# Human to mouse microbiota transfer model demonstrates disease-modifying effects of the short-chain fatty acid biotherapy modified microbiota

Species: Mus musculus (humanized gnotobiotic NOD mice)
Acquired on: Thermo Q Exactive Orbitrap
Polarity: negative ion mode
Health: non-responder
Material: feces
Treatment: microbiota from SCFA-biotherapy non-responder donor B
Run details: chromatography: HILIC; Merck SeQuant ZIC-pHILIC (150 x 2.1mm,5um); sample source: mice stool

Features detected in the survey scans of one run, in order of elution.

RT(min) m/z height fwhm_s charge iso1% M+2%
8.85 339.071 3.3e5 12 - - -
8.85 217.082 3.3e5 21 - - -
8.87 113.024 2.3e6 21 - - -
8.87 108.045 1.1e6 22 - - -
8.87 202.029 1.0e6 14 - - -
8.87 219.051 9.1e5 36 - - -
8.87 205.017 5.5e5 11 - - -
8.87 273.133 4.1e5 24 - - -
8.87 985.966 3.4e5 17 2 116 -
8.87 317.197 3.3e5 5 - - -
8.87 207.066 3.3e5 32 - - -
8.87 391.122 2.9e5 15 - - -
8.87 321.082 2.8e5 16 - - -
8.88 168.066 2.4e6 19 1 12 -
8.88 173.082 1.9e6 37 - - -
8.88 347.145 1.3e6 67 - - -
8.88 213.124 5.2e5 25 - - -
8.88 206.082 3.3e5 6 - - -
8.90 157.014 2.0e6 16 - - -
8.90 181.017 1.4e6 15 - - -
8.90 283.141 9.8e5 19 - - -
8.90 160.007 9.8e5 15 - - -
8.90 121.066 6.3e5 15 - - -
8.90 119.050 5.5e5 16 - - -
8.90 224.984 5.0e5 15 - - -
8.90 413.158 3.9e5 24 - - -
8.90 236.079 3.5e5 14 - - -
8.90 341.132 3.3e5 5 - - -
8.90 220.028 3.3e5 13 - - -
8.90 306.095 3.1e5 20 - - -
8.90 211.081 3.1e5 7 - - -
8.90 290.067 3.1e5 7 - - -
8.90 147.030 2.8e5 9 - - -
8.91 205.071 2.6e6 34 - - -
8.91 346.114 6.3e5 17 - - -
8.91 372.189 6.2e5 26 - - -
8.91 230.066 6.1e5 36 - - -
8.91 514.326 3.3e5 22 - - -
8.91 304.083 3.2e5 8 - - -
8.91 299.150 2.8e5 30 - - -
8.91 317.033 2.7e5 18 - - -
8.91 359.147 2.6e5 10 - - -
8.93 183.066 2.1e6 19 - - -
8.93 255.098 1.7e6 16 - - -
8.93 193.017 1.1e6 15 - - -
8.93 281.066 8.6e5 18 - - -
8.93 315.120 7.8e5 21 - - -
8.93 267.098 7.6e5 33 - - -
8.93 274.141 7.2e5 54 - - -
8.93 465.151 4.6e5 27 - - -
8.93 268.127 4.5e5 64 - - -
8.93 376.152 4.3e5 23 - - -
8.93 144.030 4.3e5 18 - - -
8.93 325.140 4.0e5 43 - - -
8.93 378.164 3.8e5 17 - - -
8.93 398.143 3.1e5 27 - - -
8.93 372.129 3.0e5 15 - - -
8.94 117.056 8.8e5 34 - - -
8.94 250.038 4.1e5 14 - - -
8.94 170.082 3.1e5 43 - - -
8.96 298.105 1.2e6 17 - - -
8.96 421.160 6.3e5 18 - - -
8.96 350.109 5.1e5 15 - - -
8.96 307.103 3.7e5 23 - - -
8.96 293.088 3.0e5 7 - - -
8.97 229.036 1.6e6 21 - - -
8.97 304.151 5.6e5 32 - - -
8.97 435.176 5.1e5 14 - - -
8.97 217.035 4.8e5 18 - - -
8.97 430.134 3.9e5 33 - - -
8.97 254.115 3.4e5 22 - - -
8.99 382.162 1.6e6 26 1 26 -
8.99 143.071 9.7e5 27 - - -
8.99 141.056 6.2e5 43 - - -
8.99 455.730 5.6e5 14 - - -
8.99 153.067 4.1e5 41 - - -
8.99 264.018 3.8e5 9 - - -
8.99 257.114 2.7e5 16 - - -
9.00 287.150 2.6e6 98 - - -
9.00 145.066 1.0e6 13 - - -
9.00 290.113 4.9e5 15 - - -
9.00 386.204 3.7e5 18 - - -
9.00 399.140 3.6e5 5 - - -
9.00 133.014 3.1e5 12 - - -
9.00 292.083 3.0e5 6 - - -
9.02 267.123 2.7e6 79 - - -
9.02 177.053 2.0e6 13 - - -
9.02 87.045 1.6e6 12 - - -
9.02 109.029 8.6e5 16 - - -
9.02 129.019 7.3e5 25 - - -
9.02 198.023 4.7e5 15 - - -
9.02 381.166 4.3e5 21 - - -
9.02 345.117 4.1e5 15 - - -
9.02 230.103 4.0e5 41 - - -
9.02 305.160 3.7e5 51 - - -
9.02 260.078 3.3e5 10 - - -
9.02 677.496 2.8e5 18 - - -
9.02 242.013 2.7e5 12 - - -
9.03 177.024 2.9e6 30 - - -
9.03 142.051 1.2e6 54 - - -
